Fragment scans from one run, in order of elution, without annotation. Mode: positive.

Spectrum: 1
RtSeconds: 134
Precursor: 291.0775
mz_array: [129.053, 163.112, 169.119, 178.926, 222.008, 231.085, 232.090, 248.212, 269.964, 274.107, 275.044, 289.090, 291.080]
intensity_array: [4.1, 3.9, 4.1, 3.8, 2.6, 3.8, 3.3, 3.9, 4.3, 2.6, 3.6, 100.0, 44.7]

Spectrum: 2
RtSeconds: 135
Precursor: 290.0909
mz_array: [112.099, 125.030, 144.013, 155.037, 173.113, 192.904, 206.136, 207.050, 217.910, 221.054, 221.080, 231.083, 240.908, 251.083, 256.944, 265.889, 265.944, 290.092]
intensity_array: [31.6, 27.2, 30.7, 24.6, 21.9, 29.0, 14.9, 39.5, 23.7, 31.6, 19.3, 31.6, 29.0, 15.8, 22.8, 14.0, 21.9, 100.0]

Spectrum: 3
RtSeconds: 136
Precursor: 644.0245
mz_array: [254.923, 268.938, 345.108, 385.895, 416.481, 420.091, 423.673, 494.731, 501.146, 520.005, 549.924, 555.519, 562.586, 597.673, 602.007, 632.864, 640.993, 642.132]
intensity_array: [30.3, 29.2, 32.6, 44.9, 34.8, 37.1, 33.7, 28.1, 29.2, 29.2, 39.3, 31.5, 41.6, 37.1, 89.9, 29.2, 100.0, 28.1]

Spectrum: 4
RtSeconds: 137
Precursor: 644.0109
mz_array: [86.096, 229.076, 293.044, 337.864, 352.954, 373.962, 378.851, 394.965, 399.070, 419.229, 499.044, 541.999, 580.488, 602.022, 639.985, 641.005, 641.496, 644.013]
intensity_array: [3.3, 4.1, 3.1, 5.0, 3.1, 6.9, 2.8, 3.7, 3.3, 3.4, 3.6, 2.8, 2.9, 8.3, 3.1, 27.0, 8.0, 100.0]

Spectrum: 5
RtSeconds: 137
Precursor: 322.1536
mz_array: [153.969, 154.947, 159.010, 172.078, 172.986, 181.011, 185.171, 194.089, 216.994, 223.020, 241.033, 277.103, 297.834, 301.055, 303.142, 304.145, 305.143, 322.156]
intensity_array: [5.8, 9.3, 12.3, 8.5, 6.7, 5.8, 7.9, 5.4, 5.8, 5.4, 5.4, 5.6, 5.2, 5.8, 100.0, 21.8, 5.4, 27.6]

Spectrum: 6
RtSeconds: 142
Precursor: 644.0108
mz_array: [144.064, 201.127, 204.977, 223.054, 332.926, 368.992, 380.901, 417.062, 479.930, 513.148, 520.903, 561.998, 562.036, 579.945, 602.024, 640.999, 641.491, 644.007]
intensity_array: [4.5, 6.2, 4.5, 4.3, 10.3, 5.6, 4.9, 4.3, 5.0, 4.5, 4.5, 8.6, 5.2, 4.7, 18.1, 42.1, 5.4, 100.0]

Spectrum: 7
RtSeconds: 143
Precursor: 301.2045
mz_array: [89.058, 90.061, 133.085, 177.109, 195.120, 239.148, 283.174, 284.177, 285.176]
intensity_array: [27.0, 2.6, 21.7, 9.9, 3.1, 2.3, 100.0, 9.8, 2.6]

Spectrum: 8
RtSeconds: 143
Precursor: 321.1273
mz_array: [207.054, 264.072, 277.096, 295.044, 318.859, 319.025, 319.134, 321.128]
intensity_array: [2.2, 2.2, 3.2, 2.5, 2.9, 2.2, 100.0, 24.8]

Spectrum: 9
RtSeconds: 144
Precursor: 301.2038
mz_array: [89.059, 133.085, 177.111, 195.123, 239.149, 283.174, 284.177]
intensity_array: [25.0, 22.1, 13.8, 2.8, 2.5, 100.0, 11.1]

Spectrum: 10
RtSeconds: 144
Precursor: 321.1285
mz_array: [261.129, 319.135, 321.132]
intensity_array: [9.1, 100.0, 17.5]

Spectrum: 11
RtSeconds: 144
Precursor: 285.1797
mz_array: [87.043, 89.059, 90.062, 91.063, 107.067, 131.068, 133.084, 134.089, 135.085, 151.097, 177.111, 178.113, 195.119, 196.127, 221.129, 239.148, 283.174, 285.176]
intensity_array: [4.2, 100.0, 21.0, 5.8, 5.6, 4.0, 67.9, 31.4, 4.1, 7.4, 24.6, 16.0, 7.8, 7.8, 5.2, 7.0, 64.8, 3.8]

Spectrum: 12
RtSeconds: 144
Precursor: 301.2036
mz_array: [89.059, 133.084, 134.086, 177.111, 195.121, 221.136, 239.144, 283.174, 284.178, 285.179]
intensity_array: [26.2, 24.7, 2.3, 14.2, 3.3, 2.6, 2.3, 100.0, 13.9, 3.1]

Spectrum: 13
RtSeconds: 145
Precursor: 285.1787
mz_array: [87.043, 89.059, 90.062, 107.068, 116.067, 128.075, 133.085, 134.087, 136.096, 150.033, 151.100, 177.108, 178.115, 196.135, 213.981, 237.949, 239.155, 283.174]
intensity_array: [2.5, 100.0, 7.8, 2.0, 2.1, 2.4, 46.0, 9.5, 2.5, 2.3, 2.2, 18.1, 10.8, 3.4, 2.2, 2.0, 3.5, 30.9]

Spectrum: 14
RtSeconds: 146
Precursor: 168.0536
mz_array: [84.959, 97.063, 105.028, 116.963, 117.041, 120.976, 126.043, 139.052, 143.973, 143.997, 144.958, 145.007, 145.047, 148.057, 151.024, 151.110, 155.046, 168.054]
intensity_array: [8.5, 3.1, 2.8, 2.1, 3.6, 2.8, 5.9, 19.1, 3.5, 3.6, 2.0, 2.0, 4.2, 2.3, 3.4, 2.5, 2.9, 100.0]

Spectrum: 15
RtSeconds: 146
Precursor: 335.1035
mz_array: [125.065, 159.032, 177.043, 182.901, 199.026, 221.070, 233.066, 259.020, 265.092, 268.874, 275.110, 276.126, 277.121, 293.683, 332.166, 333.056, 333.115, 335.108]
intensity_array: [3.1, 6.5, 9.1, 3.2, 2.9, 4.1, 5.1, 3.7, 2.9, 3.0, 7.4, 4.3, 2.9, 3.1, 3.8, 10.1, 100.0, 31.6]

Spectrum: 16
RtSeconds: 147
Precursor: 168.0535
mz_array: [102.967, 117.038, 120.988, 125.985, 126.045, 135.961, 139.050, 145.014, 151.010, 151.030, 154.053, 155.040, 168.054]
intensity_array: [9.3, 8.7, 7.8, 8.1, 12.3, 8.4, 30.0, 6.3, 7.5, 6.3, 10.8, 7.5, 100.0]

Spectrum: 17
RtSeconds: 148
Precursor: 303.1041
mz_array: [124.053, 126.051, 149.010, 152.988, 177.103, 196.071, 197.101, 205.038, 217.001, 217.032, 252.054, 259.075, 279.070, 285.180, 287.935, 301.154, 301.202, 303.103]
intensity_array: [5.4, 7.9, 5.2, 5.0, 4.8, 4.8, 6.8, 11.1, 5.9, 3.6, 7.0, 5.0, 4.5, 5.2, 4.8, 9.1, 4.1, 100.0]

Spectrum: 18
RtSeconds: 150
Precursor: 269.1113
mz_array: [119.069, 130.086, 131.972, 132.078, 134.095, 136.930, 161.105, 178.088, 179.118, 197.128, 205.096, 206.100, 223.108, 224.107, 254.037, 267.125, 267.205, 269.112]
intensity_array: [7.0, 15.0, 8.4, 9.7, 36.5, 8.6, 24.2, 44.8, 12.5, 25.1, 100.0, 25.1, 31.2, 7.8, 6.4, 8.6, 8.1, 44.8]

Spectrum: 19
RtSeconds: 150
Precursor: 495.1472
mz_array: [167.066, 187.046, 213.080, 233.095, 240.087, 320.952, 332.183, 348.167, 374.948, 375.188, 375.213, 387.061, 398.996, 413.192, 415.191, 493.177, 493.252, 495.151]
intensity_array: [7.9, 5.3, 5.1, 7.2, 5.3, 4.6, 4.7, 5.1, 5.3, 8.2, 6.0, 4.7, 4.4, 3.9, 7.7, 3.7, 4.7, 100.0]

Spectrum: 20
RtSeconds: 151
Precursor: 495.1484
mz_array: [140.066, 156.076, 190.979, 211.873, 219.833, 243.109, 245.076, 286.124, 287.143, 315.229, 339.141, 340.017, 349.072, 365.093, 375.200, 381.034, 395.188, 495.144]
intensity_array: [3.9, 6.7, 4.0, 3.9, 6.7, 4.4, 4.6, 5.6, 4.7, 5.3, 6.5, 6.8, 5.3, 7.9, 17.3, 5.1, 5.6, 100.0]

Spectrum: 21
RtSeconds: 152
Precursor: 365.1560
mz_array: [233.081, 319.146, 363.161, 365.155]
intensity_array: [2.0, 2.2, 95.9, 100.0]

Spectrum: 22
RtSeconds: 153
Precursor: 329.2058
mz_array: [87.043, 89.059, 90.064, 133.085, 134.088, 177.111, 178.114, 195.121, 221.138, 239.148, 283.175, 284.182, 327.199, 329.206]
intensity_array: [2.3, 100.0, 7.3, 94.6, 7.9, 43.0, 2.8, 2.9, 10.6, 9.6, 7.5, 2.4, 89.6, 4.4]

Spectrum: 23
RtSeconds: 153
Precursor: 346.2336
mz_array: [89.059, 90.062, 133.085, 134.088, 177.111, 178.116, 221.138, 239.148, 283.174, 327.200, 328.203, 329.206, 344.227]
intensity_array: [43.8, 3.1, 41.6, 3.4, 16.7, 2.5, 4.9, 3.2, 3.4, 100.0, 35.6, 5.2, 7.3]

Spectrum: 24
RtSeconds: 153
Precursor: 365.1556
mz_array: [305.155, 363.161, 365.159]
intensity_array: [8.8, 100.0, 61.2]

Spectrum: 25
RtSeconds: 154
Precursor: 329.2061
mz_array: [87.043, 89.059, 90.062, 107.070, 133.085, 134.088, 151.094, 177.110, 178.114, 195.125, 221.137, 239.148, 265.164, 283.175, 327.200, 329.208]
intensity_array: [3.3, 88.4, 6.8, 2.8, 100.0, 11.0, 2.4, 42.6, 6.3, 4.7, 9.0, 6.2, 3.6, 6.3, 95.1, 3.1]

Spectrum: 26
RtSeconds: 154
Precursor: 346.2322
mz_array: [89.059, 90.063, 133.084, 134.089, 177.111, 178.115, 221.136, 239.149, 283.172, 327.201, 328.204, 329.207, 344.226]
intensity_array: [45.3, 3.0, 44.7, 5.9, 16.6, 2.6, 6.0, 3.0, 2.4, 100.0, 29.4, 3.6, 6.7]

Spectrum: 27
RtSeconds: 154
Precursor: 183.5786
mz_array: [97.994, 100.990, 104.030, 115.978, 118.997, 121.001, 123.083, 124.987, 126.041, 139.049, 146.021, 148.058, 159.966, 161.063, 161.966, 162.065, 163.028, 181.036]
intensity_array: [7.2, 6.0, 8.0, 14.5, 8.2, 5.5, 7.7, 5.7, 28.2, 55.4, 5.5, 20.7, 32.9, 100.0, 7.2, 7.0, 28.9, 10.7]

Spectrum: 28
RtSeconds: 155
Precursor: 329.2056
mz_array: [87.045, 89.059, 90.063, 91.061, 133.085, 134.089, 175.098, 177.111, 178.117, 195.118, 221.138, 222.137, 283.174, 327.201, 329.207]
intensity_array: [2.2, 100.0, 4.7, 2.3, 90.6, 11.7, 2.4, 45.4, 5.3, 3.5, 9.6, 3.5, 9.0, 84.9, 6.3]

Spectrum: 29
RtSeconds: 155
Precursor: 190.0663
mz_array: [121.968, 139.048, 146.043, 146.880, 159.049, 161.063, 167.930, 168.055, 190.066]
intensity_array: [3.7, 23.3, 6.0, 4.3, 6.2, 21.0, 3.6, 3.6, 100.0]

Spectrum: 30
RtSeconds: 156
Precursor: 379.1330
mz_array: [75.025, 116.961, 134.017, 163.023, 167.021, 185.107, 224.968, 239.104, 247.091, 261.134, 262.131, 277.108, 295.011, 319.138, 320.135, 331.916, 377.141, 379.133]
intensity_array: [3.7, 2.3, 3.6, 5.3, 2.0, 2.1, 2.4, 3.2, 3.3, 2.9, 2.3, 3.7, 2.1, 11.2, 5.2, 2.3, 100.0, 46.5]

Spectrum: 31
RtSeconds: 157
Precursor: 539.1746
mz_array: [138.049, 142.937, 153.031, 219.127, 241.006, 304.081, 337.210, 371.163, 377.174, 419.226, 420.226, 439.236, 451.057, 457.044, 481.019, 507.768, 523.786, 539.174]
intensity_array: [3.1, 4.0, 2.9, 2.6, 3.1, 2.5, 2.6, 3.4, 3.5, 14.8, 4.2, 4.0, 2.6, 2.6, 4.1, 3.2, 3.6, 100.0]

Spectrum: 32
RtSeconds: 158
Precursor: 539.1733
mz_array: [142.929, 174.095, 182.968, 185.098, 226.872, 277.123, 280.078, 289.928, 364.105, 374.177, 391.030, 397.111, 399.081, 419.221, 478.932, 479.219, 523.258, 539.177]
intensity_array: [3.9, 3.3, 2.6, 3.1, 2.9, 2.6, 2.9, 2.6, 2.9, 3.9, 3.3, 3.2, 3.1, 13.5, 4.1, 2.7, 5.2, 100.0]

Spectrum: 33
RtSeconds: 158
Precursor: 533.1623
mz_array: [173.049, 207.064, 240.108, 247.064, 251.081, 268.861, 303.124, 323.022, 336.809, 347.063, 419.123, 437.234, 437.309, 438.235, 451.210, 453.203, 481.555, 533.158]
intensity_array: [8.0, 7.5, 6.3, 6.5, 9.4, 6.0, 9.2, 8.9, 9.4, 6.5, 5.8, 100.0, 7.0, 33.6, 16.7, 19.1, 7.0, 35.3]

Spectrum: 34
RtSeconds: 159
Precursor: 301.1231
mz_array: [89.063, 133.082, 142.042, 144.100, 169.085, 178.998, 196.962, 209.952, 226.880, 231.173, 243.116, 249.158, 282.022, 283.176, 285.110, 296.000, 301.125]
intensity_array: [1.7, 2.7, 2.7, 2.7, 1.7, 3.8, 2.4, 1.8, 2.9, 2.3, 1.8, 3.6, 2.1, 10.4, 2.2, 2.1, 100.0]

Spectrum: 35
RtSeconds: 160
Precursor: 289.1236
mz_array: [84.960, 129.103, 193.138, 203.063, 203.942, 211.072, 221.244, 222.988, 231.118, 261.963, 269.856, 272.194, 287.138, 289.121]
intensity_array: [4.5, 5.9, 5.5, 3.3, 3.3, 4.5, 4.7, 4.1, 4.3, 6.8, 5.1, 6.1, 15.7, 100.0]

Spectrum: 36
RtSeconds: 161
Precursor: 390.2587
mz_array: [89.059, 90.063, 133.085, 134.088, 177.111, 221.137, 265.163, 283.175, 327.199, 371.227, 372.230, 373.233, 388.253]
intensity_array: [40.8, 2.1, 41.7, 3.0, 20.5, 4.6, 2.6, 3.3, 3.8, 100.0, 23.8, 4.7, 14.9]

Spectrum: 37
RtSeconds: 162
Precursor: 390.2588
mz_array: [89.059, 133.085, 134.088, 177.111, 221.136, 283.173, 327.199, 371.227, 372.230, 373.231, 388.254]
intensity_array: [32.2, 36.9, 2.6, 20.0, 5.4, 2.5, 4.0, 100.0, 24.3, 4.0, 14.8]

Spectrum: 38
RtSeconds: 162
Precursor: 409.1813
mz_array: [349.183, 350.187, 407.188, 409.185]
intensity_array: [9.0, 2.0, 100.0, 17.9]

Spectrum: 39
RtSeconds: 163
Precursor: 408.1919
mz_array: [349.182, 350.186, 408.192]
intensity_array: [62.3, 13.6, 100.0]

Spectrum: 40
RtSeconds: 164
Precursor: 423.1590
mz_array: [187.057, 221.066, 234.074, 272.049, 273.023, 277.098, 301.128, 305.129, 332.169, 343.204, 358.116, 363.165, 364.166, 377.942, 389.162, 397.975, 421.166, 423.160]
intensity_array: [3.4, 2.5, 4.5, 4.2, 3.2, 4.2, 3.0, 2.5, 2.8, 2.5, 4.0, 26.1, 4.3, 2.5, 2.6, 2.6, 100.0, 48.3]

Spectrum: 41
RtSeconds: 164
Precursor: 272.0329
mz_array: [92.048, 108.043, 116.026, 156.010, 157.013, 158.007, 272.031]
intensity_array: [11.6, 14.6, 4.0, 100.0, 7.0, 4.2, 6.0]

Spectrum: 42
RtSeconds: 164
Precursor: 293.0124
mz_array: [142.016, 144.098, 160.095, 182.100, 213.981, 218.057, 222.021, 223.024, 235.071, 237.075, 249.990, 261.113, 277.048, 291.065, 293.010]
intensity_array: [4.7, 4.7, 11.4, 4.7, 7.1, 5.8, 6.9, 6.4, 5.4, 5.6, 4.5, 4.7, 4.1, 4.5, 100.0]

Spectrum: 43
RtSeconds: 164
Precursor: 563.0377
mz_array: [156.011, 271.032, 272.000, 293.014, 294.018, 295.013, 296.009, 311.027, 363.015, 429.031, 481.263]
intensity_array: [2.3, 5.1, 2.1, 100.0, 14.1, 7.3, 2.6, 4.7, 2.8, 2.2, 10.2]

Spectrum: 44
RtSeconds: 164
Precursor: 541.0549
mz_array: [108.040, 156.011, 157.013, 271.030, 272.032, 273.027]
intensity_array: [2.3, 54.0, 2.2, 100.0, 13.1, 9.4]

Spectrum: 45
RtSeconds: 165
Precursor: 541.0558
mz_array: [92.049, 116.024, 156.010, 157.011, 271.031, 272.035, 273.026]
intensity_array: [2.3, 2.7, 45.2, 2.9, 100.0, 14.2, 8.7]

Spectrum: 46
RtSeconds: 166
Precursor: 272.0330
mz_array: [92.048, 108.043, 116.028, 156.010, 157.013, 158.006, 272.033]
intensity_array: [8.4, 14.7, 5.7, 100.0, 7.3, 4.5, 6.8]

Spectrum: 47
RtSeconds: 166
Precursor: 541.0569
mz_array: [87.040, 108.042, 130.164, 156.012, 174.071, 195.978, 205.096, 227.104, 228.114, 269.135, 271.030, 272.030, 291.964, 434.864, 498.498, 503.763, 509.250, 539.257]
intensity_array: [4.8, 4.0, 5.1, 40.1, 5.1, 4.3, 5.2, 17.7, 5.1, 4.1, 100.0, 5.4, 4.9, 4.8, 5.5, 4.6, 5.4, 6.5]

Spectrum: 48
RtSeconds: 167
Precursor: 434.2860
mz_array: [89.059, 133.085, 177.111, 221.137, 265.163, 327.201, 371.228, 415.253, 416.256, 417.258, 432.280]
intensity_array: [32.1, 36.6, 19.8, 5.4, 2.8, 3.2, 3.0, 100.0, 21.9, 4.9, 29.6]

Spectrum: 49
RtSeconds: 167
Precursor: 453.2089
mz_array: [252.092, 366.914, 407.196, 418.126, 442.296, 451.216, 453.211]
intensity_array: [1.4, 1.2, 1.8, 1.2, 1.2, 57.7, 100.0]

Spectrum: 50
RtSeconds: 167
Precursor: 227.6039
mz_array: [126.047, 139.052, 145.016, 146.018, 148.052, 152.061, 161.065, 163.027, 174.074, 181.035, 183.077, 189.041, 196.082, 199.975, 204.912, 205.042, 205.090, 207.055]
intensity_array: [5.8, 33.5, 26.8, 7.2, 6.5, 11.2, 41.2, 20.3, 13.5, 14.9, 87.1, 33.8, 12.8, 7.4, 5.4, 8.4, 100.0, 59.2]

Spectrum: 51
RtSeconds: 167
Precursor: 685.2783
mz_array: [89.056, 90.061, 133.084, 135.090, 156.007, 157.019, 177.111, 271.034, 368.137, 415.256, 416.219, 416.255, 475.183, 522.630, 613.322, 622.031, 627.660, 639.211]
intensity_array: [9.3, 8.6, 13.4, 6.4, 30.5, 6.4, 15.8, 18.9, 6.4, 100.0, 6.6, 28.6, 10.1, 7.2, 8.2, 9.3, 6.8, 7.2]

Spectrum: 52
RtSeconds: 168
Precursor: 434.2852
mz_array: [89.059, 133.085, 134.088, 177.111, 178.114, 221.137, 265.162, 327.201, 371.224, 415.253, 416.257, 417.259, 432.279]
intensity_array: [26.4, 35.2, 3.0, 19.6, 2.1, 6.8, 3.1, 2.5, 2.6, 100.0, 23.2, 5.1, 30.9]

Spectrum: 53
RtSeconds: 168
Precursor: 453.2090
mz_array: [393.207, 451.214, 453.210]
intensity_array: [11.1, 100.0, 41.1]

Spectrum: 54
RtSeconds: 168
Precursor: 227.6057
mz_array: [91.063, 116.031, 135.045, 145.016, 145.088, 146.960, 148.054, 155.021, 161.062, 163.028, 171.083, 181.036, 183.078, 189.044, 205.054, 205.089, 207.054, 215.058]
intensity_array: [5.9, 4.6, 4.7, 13.5, 4.7, 4.7, 6.4, 6.1, 33.9, 29.2, 6.2, 6.8, 62.1, 20.1, 5.6, 100.0, 28.2, 6.2]

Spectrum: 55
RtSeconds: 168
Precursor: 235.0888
mz_array: [87.042, 89.058, 146.038, 147.037, 148.057, 160.037, 161.062, 181.038, 181.100, 183.080, 189.047, 190.079, 205.019, 205.087, 211.947, 222.077, 233.073, 235.091]
intensity_array: [20.5, 17.4, 13.7, 23.7, 28.4, 31.0, 31.0, 15.8, 13.7, 40.5, 14.2, 21.6, 24.2, 30.5, 18.4, 16.8, 19.0, 100.0]

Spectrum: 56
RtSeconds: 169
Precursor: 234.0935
mz_array: [132.046, 143.002, 147.033, 148.056, 152.045, 155.046, 161.064, 164.086, 181.062, 183.076, 191.114, 192.996, 205.090, 207.054, 211.948, 212.076, 217.144, 234.095]
intensity_array: [8.3, 7.9, 7.9, 5.8, 6.2, 6.7, 24.5, 5.3, 6.0, 11.5, 4.6, 5.3, 14.1, 10.4, 8.1, 6.5, 5.5, 100.0]

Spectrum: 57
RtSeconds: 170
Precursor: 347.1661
mz_array: [86.095, 153.990, 157.100, 175.104, 190.142, 199.018, 199.089, 224.079, 269.106, 287.112, 322.971, 345.153, 347.165]
intensity_array: [3.4, 2.2, 1.9, 2.5, 1.9, 3.9, 2.4, 3.6, 2.2, 4.0, 1.8, 16.9, 100.0]

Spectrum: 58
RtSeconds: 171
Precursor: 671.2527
mz_array: [89.059, 99.043, 124.995, 277.111, 311.216, 337.921, 344.171, 377.390, 391.088, 465.326, 545.218, 551.299, 569.301, 570.316, 571.312, 622.028, 669.171, 671.254]
intensity_array: [8.6, 7.0, 9.2, 7.3, 7.3, 7.6, 7.3, 9.2, 9.2, 7.3, 8.6, 10.0, 11.9, 15.7, 11.4, 11.1, 11.1, 100.0]

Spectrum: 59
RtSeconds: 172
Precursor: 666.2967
mz_array: [215.068, 233.069, 251.084, 277.097, 286.051, 352.664, 375.106, 440.741, 448.092, 489.108, 504.299, 538.578, 569.317, 570.319, 571.335, 599.728, 604.187, 663.297]
intensity_array: [6.4, 6.9, 7.7, 11.5, 6.9, 8.7, 6.6, 7.1, 8.7, 7.4, 6.6, 8.4, 100.0, 33.4, 10.2, 7.4, 6.4, 17.1]

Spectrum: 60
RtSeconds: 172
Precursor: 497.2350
mz_array: [188.063, 209.090, 255.105, 410.314, 425.091, 451.219, 495.240, 497.236]
intensity_array: [1.1, 1.2, 1.1, 1.2, 1.1, 1.5, 51.9, 100.0]

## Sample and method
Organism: Homo sapiens
MS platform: maXis impact HD
Run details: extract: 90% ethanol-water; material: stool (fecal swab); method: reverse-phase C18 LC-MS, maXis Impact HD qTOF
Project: American Gut Phase 1 - Metabolomics
